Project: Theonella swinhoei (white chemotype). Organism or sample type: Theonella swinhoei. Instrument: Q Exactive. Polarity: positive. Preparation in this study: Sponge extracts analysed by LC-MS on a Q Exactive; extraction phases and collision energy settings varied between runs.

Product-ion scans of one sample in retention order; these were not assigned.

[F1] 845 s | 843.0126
841.485	100
822.999	81
821.998	73
822.500	68
223.168	60
183.138	56
823.508	43
123.080	14
263.199	13
155.106	13
147.116	12
121.101	12
610.308	11
149.132	11

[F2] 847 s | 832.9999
812.992	100
813.492	85
813.993	24
183.137	21
223.169	19
803.989	14
804.487	11
670.875	11
729.418	10
123.080	8
263.200	7
147.117	7
671.375	4
787.969	4

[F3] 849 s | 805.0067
223.169	100
183.137	95
123.080	53
263.199	42
406.215	38
121.101	36
594.317	32
135.116	32
155.106	32
147.117	32
801.471	29
186.105	28
149.132	26
452.218	26

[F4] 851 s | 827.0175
223.169	100
183.138	81
424.225	44
123.080	41
612.328	40
263.200	32
147.116	28
155.107	28
806.501	25
165.127	23
149.132	22
664.396	21
161.132	19
805.995	18

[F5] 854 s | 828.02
223.169	100
183.138	81
640.361	68
452.258	46
123.080	41
263.199	37
121.101	28
692.427	28
155.106	28
806.490	27
147.117	26
596.340	26
191.143	25
135.117	25

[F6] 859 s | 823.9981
223.169	100
183.137	82
123.080	55
133.101	34
263.200	34
186.106	21
149.132	18
267.231	18
161.132	18
155.106	18
135.116	17
121.101	16
230.096	16
452.221	15

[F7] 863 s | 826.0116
223.169	100
183.138	83
805.999	42
149.132	39
123.081	39
594.321	37
263.200	35
147.116	29
804.992	27
406.214	27
267.231	25
155.106	25
121.101	22
191.143	14

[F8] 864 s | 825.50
223.169	100
183.138	74
406.212	40
594.320	39
123.080	38
121.101	29
805.495	25
147.117	25
149.132	24
804.995	24
161.132	23
155.106	21
133.101	21
806.000	20

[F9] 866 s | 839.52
304.300	100
305.304	43
183.138	8
223.169	7
658.723	6
315.188	4
242.814	4
212.237	4

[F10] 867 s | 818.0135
183.138	100
223.169	81
304.299	68
123.080	48
452.222	47
186.106	46
263.199	40
149.132	39
147.117	38
121.101	37
135.117	36
175.148	35
145.101	30
161.132	30

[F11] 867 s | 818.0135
223.168	100
183.138	94
304.299	56
123.080	51
452.221	50
263.200	45
135.117	39
149.132	39
133.101	36
186.105	35
191.143	34
147.116	33
121.101	32
594.320	32

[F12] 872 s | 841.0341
223.169	100
183.138	72
640.360	52
452.258	43
123.080	31
263.200	31
710.439	29
147.117	29
692.430	28
224.172	26
161.132	23
135.117	22
155.106	21
121.101	21
